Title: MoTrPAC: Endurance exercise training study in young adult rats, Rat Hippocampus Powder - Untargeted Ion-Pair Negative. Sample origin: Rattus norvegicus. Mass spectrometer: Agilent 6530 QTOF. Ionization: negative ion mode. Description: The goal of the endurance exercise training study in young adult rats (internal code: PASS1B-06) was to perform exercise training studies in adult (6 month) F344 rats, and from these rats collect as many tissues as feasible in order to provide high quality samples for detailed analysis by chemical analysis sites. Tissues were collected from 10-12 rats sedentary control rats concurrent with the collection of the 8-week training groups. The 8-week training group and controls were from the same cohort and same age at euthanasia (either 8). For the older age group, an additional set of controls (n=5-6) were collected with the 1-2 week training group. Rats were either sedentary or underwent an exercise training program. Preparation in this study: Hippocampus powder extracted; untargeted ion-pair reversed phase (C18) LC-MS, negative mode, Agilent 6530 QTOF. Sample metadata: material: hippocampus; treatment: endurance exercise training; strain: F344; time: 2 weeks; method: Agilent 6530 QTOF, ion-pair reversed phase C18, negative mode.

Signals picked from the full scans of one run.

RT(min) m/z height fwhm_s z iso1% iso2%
9.31 322.045 1.5e3 6 - - -
9.31 711.107 1.3e3 4 - - -
9.31 795.419 1.3e3 8 1 53 -
9.31 859.070 1.2e3 4 - - -
9.31 648.032 1.1e3 4 - - -
9.32 689.047 4.6e3 5 1 21 22
9.32 1172.375 4.1e3 4 1 56 -
9.32 59.014 3.0e3 6 - - -
9.32 711.029 2.8e3 5 - - -
9.32 669.033 2.3e3 4 - - -
9.32 951.134 1.5e3 4 - - -
9.32 756.984 1.1e3 5 - - -
9.32 798.065 1.0e3 6 1 61 -
9.34 1133.353 3.8e3 4 - - -
9.34 672.008 2.8e3 5 - - -
9.34 1177.198 2.0e3 8 - - -
9.34 1197.049 1.8e3 9 - - -
9.34 650.026 1.3e3 5 - - -
9.34 934.090 1.2e3 11 - - -
9.34 665.985 1.1e3 4 - - -
9.34 663.014 1.1e3 4 - - -
9.36 1175.067 4.7e3 8 1 40 16
9.36 133.014 3.8e3 4 - - -
9.36 733.384 1.9e3 5 - - -
9.37 1054.020 2.0e3 5 - - -
9.39 706.000 5.5e3 5 1 36 -
9.39 778.045 2.1e3 5 - - -
9.39 664.974 2.1e3 6 - - -
9.39 823.081 1.6e3 7 1 36 -
9.41 975.114 1.5e3 10 - - -
9.42 912.113 1.1e3 12 - - -
9.44 535.037 5.2e3 7 - - -
9.44 643.117 3.7e3 8 1 24 -
9.44 819.070 2.3e3 8 1 38 -
9.44 994.116 2.3e3 9 1 43 -
9.44 1016.097 1.9e3 9 1 44 -
9.46 1022.113 4.6e3 12 1 40 -
9.46 953.140 2.4e3 4 1 53 -
9.46 130.051 1.6e3 12 - - -
9.46 732.068 1.4e3 7 - - -
9.46 582.054 1.3e3 11 - - -
9.46 890.136 1.1e3 6 - - -
9.46 755.108 1.0e3 7 - - -
9.47 302.099 4.8e3 6 1 19 -
9.47 931.160 2.6e3 6 1 41 -
9.47 742.115 2.1e3 7 1 30 -
9.47 580.056 2.0e3 10 - - -
9.47 1044.094 1.2e3 8 - - -
9.47 847.064 1.0e3 6 - - -
9.49 689.359 3.5e3 9 1 38 14
9.49 521.106 3.3e3 11 1 29 -
9.49 499.129 2.5e3 7 - - -
9.49 477.147 1.3e3 5 - - -
9.51 1095.044 4.6e3 12 1 31 -
9.51 976.115 1.2e3 11 1 49 61
9.51 405.009 1.2e3 8 - - -
9.52 584.067 4.8e3 9 1 23 -
9.52 740.119 2.0e3 5 - - -
9.52 543.085 1.7e3 10 1 38 -
9.52 937.149 1.3e3 5 - - -
9.52 759.113 1.2e3 9 1 44 -
9.52 481.048 1.2e3 6 - - -
9.52 718.143 1.1e3 5 - - -
9.52 284.089 1.1e3 6 - - -
9.52 915.169 1.1e3 5 - - -
9.54 686.123 5.2e3 8 1 33 13
9.54 984.141 5.0e3 4 1 27 -
9.54 807.087 4.6e3 7 1 42 -
9.54 1028.105 3.2e3 5 1 50 -
9.54 1004.117 2.8e3 5 1 46 -
9.54 1000.107 2.8e3 6 1 45 -
9.54 688.056 1.7e3 6 - - -
9.54 905.130 1.5e3 11 1 46 -
9.54 505.061 1.5e3 7 - - -
9.54 507.142 1.4e3 7 - - -
9.54 550.024 1.4e3 5 - - -
9.54 387.041 1.4e3 10 - - -
9.54 1026.099 1.3e3 5 - - -
9.54 710.038 1.3e3 5 - - -
9.54 1177.152 1.2e3 8 1 79 -
9.54 585.068 1.2e3 14 - - -
9.54 409.020 1.2e3 6 - - -
9.54 964.061 1.1e3 7 - - -
9.54 959.126 1.0e3 6 - - -
9.54 88.041 1.0e3 12 - - -
9.54 998.096 1.0e3 7 - - -
9.54 907.071 1.0e3 6 - - -
9.56 415.035 2.9e3 7 - - -
9.56 612.064 1.6e3 7 - - -
9.56 708.104 1.6e3 6 - - -
9.56 435.119 1.1e3 7 - - -
9.56 966.067 1.1e3 5 1 48 -
9.56 273.965 1.0e3 4 - - -
9.57 653.079 1.7e3 7 - - -
9.57 450.031 1.0e3 5 - - -
9.59 456.048 3.6e3 6 - - -
9.59 675.062 2.0e3 6 - - -
9.59 610.057 1.5e3 5 - - -
9.59 777.413 1.4e3 5 1 52 -
9.59 478.030 1.3e3 5 - - -
9.59 673.054 1.2e3 4 - - -
9.59 281.000 1.1e3 5 - - -
9.61 652.343 3.1e3 6 1 42 -
9.61 974.107 1.4e3 4 - - -
9.61 842.424 1.3e3 10 - - -
9.61 415.096 1.2e3 6 - - -
9.61 397.085 1.1e3 5 - - -
9.62 755.093 4.7e3 5 1 30 -
9.62 886.450 4.2e3 10 1 37 22
9.62 777.078 4.2e3 5 - - -
9.62 883.475 3.4e3 10 1 44 24
9.62 1147.146 2.0e3 4 - - -
9.62 392.113 2.0e3 9 - - -
9.62 1169.126 1.8e3 4 1 49 56
9.62 1191.104 1.5e3 5 1 46 -
9.62 1170.393 1.4e3 4 - - -
9.62 659.113 1.2e3 7 - - -
9.62 1193.119 1.0e3 4 - - -
9.64 1183.080 2.8e3 4 1 65 -
9.64 682.129 1.9e3 11 - - -
9.64 662.048 1.9e3 5 - - -
9.64 404.148 1.5e3 8 - - -
9.64 961.079 1.5e3 6 1 55 -
9.64 1106.073 1.5e3 6 1 53 -
9.64 906.126 1.5e3 5 - - -
9.64 884.140 1.2e3 5 3 122 -
9.64 1033.988 1.1e3 30 - - -
9.66 382.101 4.6e3 6 1 22 -
9.66 525.019 4.6e3 7 1 19 -
9.66 834.089 3.9e3 5 1 39 -
9.66 810.050 3.5e3 5 1 51 15
9.66 856.069 2.7e3 5 1 29 -
9.66 832.032 2.0e3 5 - - -
9.66 1084.090 1.9e3 6 1 46 -
9.66 878.048 1.8e3 7 - - -
9.66 275.018 1.4e3 7 - - -
9.66 927.109 1.3e3 5 1 73 -
9.67 687.051 4.2e3 7 - - -
9.67 917.126 1.3e3 6 1 38 -
9.67 591.092 1.3e3 5 - - -
9.67 939.109 1.1e3 5 - - -
9.69 1045.052 5.2e3 6 1 31 11
9.69 207.015 4.8e3 6 - - -
9.69 1108.092 3.2e3 6 1 43 23
9.69 718.041 2.9e3 6 - - -
9.69 672.020 2.7e3 7 - - -
9.69 1130.075 2.6e3 7 1 43 -
9.69 1138.371 2.4e3 6 1 60 32
9.69 990.025 1.8e3 4 - - -
9.69 1067.033 1.5e3 6 1 54 -
9.69 694.002 1.4e3 7 - - -
9.69 547.001 1.2e3 6 - - -
9.70 464.000 2.6e3 7 - - -
9.70 962.068 2.4e3 5 1 53 20
9.70 678.097 2.1e3 7 1 41 -
9.70 968.043 1.9e3 6 - - -
9.70 138.971 1.8e3 5 - - -
9.70 801.080 1.7e3 6 - - -
9.70 1152.052 1.4e3 6 1 65 -
9.72 846.020 5.2e3 7 1 31 -
9.72 868.001 4.2e3 5 1 24 -
9.72 929.006 3.6e3 6 1 41 15
9.72 526.995 2.7e3 8 1 16 -
9.72 135.030 2.7e3 8 - - -
9.72 1137.152 1.5e3 7 1 44 -
9.72 160.044 1.4e3 6 - - -
9.72 115.004 1.3e3 7 - - -
9.72 889.983 1.3e3 6 - - -
9.72 806.997 1.1e3 5 - - -
9.72 1159.130 1.1e3 7 - - -
9.74 1098.375 3.6e3 6 1 51 -
9.74 504.078 3.4e3 6 1 20 -
9.74 184.986 2.1e3 7 - - -
9.74 628.010 1.6e3 5 - - -
9.74 639.043 1.2e3 9 - - -
9.74 1059.356 1.1e3 4 - - -
9.74 487.973 1.1e3 5 - - -
9.75 59.015 2.9e3 7 - - -
9.75 716.110 1.8e3 6 - - -
9.75 195.993 1.7e3 4 - - -
9.75 137.037 1.5e3 5 - - -
9.75 771.415 1.2e3 4 1 58 -
9.77 306.077 2.2e3 9 - - -
9.77 282.954 1.7e3 6 - - -
9.77 821.438 1.3e3 8 1 49 -
9.79 927.501 5.3e3 10 1 45 22
9.79 1185.093 3.9e3 6 1 47 26
9.79 539.985 3.0e3 4 1 26 -
9.79 827.048 1.6e3 5 1 48 -
9.79 369.274 1.5e3 9 1 27 -
9.79 928.063 1.4e3 4 - - -
9.79 814.079 1.4e3 5 - - -
9.79 708.145 1.1e3 7 - - -
9.80 620.020 5.2e3 7 1 19 -
9.80 862.017 4.4e3 6 1 39 -
9.80 764.049 4.2e3 7 1 23 -
9.80 605.108 4.1e3 5 - - -
9.80 959.985 3.0e3 4 - - -
9.80 815.359 3.0e3 6 1 32 -
9.80 938.003 2.7e3 4 - - -
9.80 921.421 1.2e3 6 - - -
9.80 529.122 1.1e3 5 - - -
9.82 965.448 3.2e3 7 1 52 -
9.82 884.001 1.2e3 5 - - -
9.82 932.483 1.2e3 10 - - -
9.84 1009.474 3.8e3 9 1 33 23
9.84 1107.142 3.7e3 4 1 36 19
9.84 882.034 3.4e3 4 - - -
9.84 696.141 3.3e3 12 1 28 -
9.84 806.049 2.5e3 4 - - -
9.84 904.015 2.4e3 4 1 39 -
9.85 194.928 5.3e3 9 - - -
9.85 1048.077 4.1e3 6 - - -
9.85 1104.045 2.6e3 6 - - -
9.85 1053.502 1.7e3 5 1 44 -
9.85 768.101 1.2e3 3 - - -
9.87 1113.127 4.8e3 8 1 43 -
9.87 798.935 4.4e3 5 - - -
9.87 885.968 3.3e3 4 - - -
9.87 972.531 2.4e3 23 1 43 -
9.87 436.958 2.0e3 5 - - -
9.87 641.206 1.9e3 8 - - -
9.87 1169.093 1.6e3 8 1 48 -
9.87 1042.058 1.5e3 6 - - -
9.87 742.992 1.3e3 4 - - -
9.87 1135.105 1.2e3 6 - - -
9.89 1018.981 5.0e3 6 - - -
9.89 1062.946 4.7e3 6 1 25 -
9.89 722.949 3.8e3 8 - - -
9.89 523.991 3.8e3 8 1 23 -
9.89 720.011 3.2e3 7 - - -
9.89 782.015 3.0e3 9 1 30 -
9.89 1084.927 1.5e3 6 - - -
9.89 907.952 1.1e3 6 - - -
9.90 1081.988 1.7e3 4 - - -
9.92 912.076 2.6e3 6 - - -
9.92 905.964 2.0e3 6 - - -
9.92 1171.961 1.7e3 9 - - -
9.92 807.047 1.6e3 8 - - -
9.92 773.083 1.3e3 14 1 54 -
9.92 685.006 1.2e3 6 - - -
9.94 825.987 1.5e3 6 - - -
9.95 809.982 5.0e3 10 1 23 -
9.95 708.996 4.3e3 6 - - -
9.95 971.528 4.1e3 22 - - -
9.95 999.109 4.0e3 8 - - -
9.95 1158.007 2.8e3 7 1 42 -
9.95 868.071 2.1e3 7 - - -
9.95 730.975 2.1e3 5 - - -
9.95 681.072 1.9e3 8 - - -
9.95 441.041 1.7e3 9 - - -
9.95 1136.024 1.6e3 7 - - -
9.95 485.102 1.6e3 11 - - -
9.95 831.964 1.5e3 9 - - -
9.95 702.972 1.4e3 6 - - -
9.95 826.039 1.3e3 7 - - -
9.97 693.001 4.5e3 6 - - -
9.97 1109.985 4.0e3 6 - - -
9.97 975.506 3.4e3 24 1 35 -
9.97 1088.003 3.4e3 4 - - -
9.97 1120.028 2.3e3 4 - - -
9.97 818.010 2.2e3 7 - - -
9.97 532.981 2.0e3 14 - - -
9.97 530.007 1.6e3 14 - - -
9.97 1142.009 1.6e3 5 1 71 -
9.97 891.012 1.6e3 7 - - -
9.97 918.996 1.5e3 8 - - -
9.97 893.897 1.4e3 5 - - -
9.97 360.970 1.1e3 12 - - -
9.99 897.016 4.6e3 9 1 39 -
9.99 1175.037 4.0e3 4 1 40 -
9.99 769.990 3.8e3 6 1 28 -
9.99 1197.017 2.9e3 6 1 40 -
9.99 682.956 2.3e3 4 - - -
9.99 869.048 2.0e3 11 1 43 -
9.99 803.971 1.5e3 7 - - -
9.99 670.960 1.4e3 7 - - -
9.99 674.987 1.4e3 5 - - -
9.99 1131.967 1.4e3 5 - - -
9.99 1179.987 1.1e3 6 - - -
9.99 980.933 1.0e3 7 - - -
10.00 802.017 1.9e3 6 1 36 -
10.00 552.996 1.4e3 4 - - -
10.00 1123.996 1.3e3 4 - - -
10.00 978.933 1.3e3 5 - - -
10.00 513.005 1.1e3 4 - - -
10.00 1002.007 1.1e3 6 - - -
10.02 662.011 2.3e3 7 - - -
10.02 405.028 2.2e3 5 - - -
10.02 791.972 1.3e3 6 - - -
10.02 574.979 1.2e3 4 - - -
10.02 583.101 1.2e3 5 - - -
10.05 674.083 1.1e3 10 - - -
10.05 518.084 1.1e3 8 - - -
10.07 662.157 2.2e3 7 1 49 -
10.07 683.216 1.2e3 8 - - -
10.07 1170.431 1.2e3 6 1 69 -
10.09 604.103 1.1e3 10 - - -
10.10 916.213 2.3e3 6 1 33 34
10.10 720.144 1.8e3 9 - - -
10.12 805.443 1.3e3 5 - - -
10.14 611.145 3.2e3 23 - - -
10.14 944.490 1.3e3 6 - - -
10.15 999.559 1.9e3 10 1 50 -
10.15 956.501 1.3e3 4 - - -
10.15 1035.535 1.2e3 11 1 38 53
10.15 665.269 1.0e3 6 - - -
10.17 1167.419 1.4e3 5 1 53 -
10.17 809.982 1.2e3 12 - - -
10.19 338.989 2.2e3 8 - - -
10.19 1062.946 1.2e3 6 - - -
10.19 572.204 1.0e3 5 - - -
10.20 700.967 4.1e3 6 1 17 -
10.20 722.950 1.7e3 11 1 26 -
10.20 689.025 1.6e3 6 - - -
10.20 1040.962 1.5e3 4 - - -
10.20 390.114 1.4e3 6 - - -
10.20 744.128 1.1e3 6 - - -
10.20 612.147 1.1e3 11 - - -
10.22 404.131 4.5e3 7 1 17 -
10.22 691.286 1.1e3 5 - - -
10.22 426.114 1.0e3 8 - - -
10.24 740.187 4.6e3 7 1 31 19
10.24 59.014 1.6e3 5 - - -
10.24 360.971 1.1e3 6 - - -
10.24 988.518 1.0e3 9 1 47 -
10.25 1043.584 1.9e3 12 1 61 31
10.25 762.166 1.5e3 8 1 31 -
10.25 806.046 1.2e3 7 - - -
10.27 217.065 3.5e3 6 - - -
10.27 784.066 2.4e3 5 1 33 -
10.27 466.051 2.2e3 6 1 19 -
10.27 726.171 1.7e3 7 1 43 25
10.27 1079.561 1.4e3 11 1 55 45
10.27 302.043 1.2e3 7 - - -
10.29 444.069 5.0e3 7 - - -
10.29 762.084 2.4e3 5 1 36 -
10.29 435.138 2.0e3 5 - - -
10.29 889.145 1.7e3 5 1 52 -
10.29 299.068 1.3e3 7 - - -
10.29 911.127 1.2e3 5 - - -
10.29 457.118 1.2e3 4 - - -
10.29 871.097 1.1e3 7 - - -
10.29 849.116 1.1e3 7 1 38 -
10.30 867.163 2.1e3 5 - - -
10.30 951.063 1.2e3 5 - - -
10.30 551.030 1.1e3 5 - - -
10.30 130.944 1.1e3 10 - - -
10.30 734.159 1.1e3 29 - - -
10.32 909.377 2.6e3 6 1 45 -
10.34 1087.610 2.7e3 6 1 50 43
10.34 1123.587 1.1e3 13 - - -
10.35 1124.591 1.3e3 5 1 83 -
10.37 748.160 2.5e3 5 1 45 -
10.37 637.123 2.4e3 5 - - -
10.39 695.102 4.2e3 7 - - -
10.39 289.068 3.7e3 4 - - -
10.39 752.094 3.0e3 7 1 33 -
10.39 572.217 2.2e3 7 1 34 -
10.39 717.084 1.5e3 7 - - -
10.39 689.085 1.3e3 6 - - -
10.39 1044.161 1.1e3 6 - - -
10.39 191.022 1.0e3 5 - - -
10.40 388.062 5.0e3 6 1 23 -
10.40 1021.174 4.9e3 5 1 37 21
10.40 347.048 4.2e3 7 - - -
10.40 650.146 4.0e3 6 - - -
10.40 403.009 3.9e3 9 - - -
10.40 593.158 3.7e3 5 1 33 -
10.40 667.105 3.5e3 5 - - -
10.40 941.213 3.1e3 5 1 54 -
10.40 949.213 2.8e3 5 1 56 32
10.40 730.113 2.8e3 7 1 50 -
10.40 1158.132 2.5e3 5 - - -
10.40 410.043 2.5e3 7 - - -
10.40 665.062 2.4e3 7 1 33 -
10.40 1056.185 2.4e3 6 1 43 -
10.40 848.056 2.3e3 8 1 41 -
10.40 1075.188 2.3e3 5 1 53 -
10.40 963.194 2.0e3 5 1 57 -
10.40 976.218 1.9e3 5 - - -
10.40 998.197 1.7e3 7 - - -
10.40 1166.458 1.5e3 5 1 69 -
10.40 68.411 1.5e3 6 - - -
10.40 643.079 1.3e3 7 - - -
10.40 550.111 1.3e3 5 - - -
10.40 495.020 1.1e3 6 - - -
10.42 993.177 4.6e3 5 1 51 -
10.42 832.061 3.8e3 6 - - -
10.42 749.112 3.3e3 7 1 21 -
10.42 1078.166 3.1e3 6 1 40 20
10.42 128.036 2.7e3 5 - - -
10.42 68.245 2.6e3 7 - - -
10.42 146.046 2.6e3 6 - - -
10.42 96.010 2.6e3 4 - - -
10.42 68.163 2.5e3 7 - - -
10.42 933.248 2.5e3 5 1 51 -
10.42 991.133 2.4e3 6 1 29 -
10.42 68.078 2.0e3 6 - - -
10.42 1015.163 1.9e3 6 1 48 -
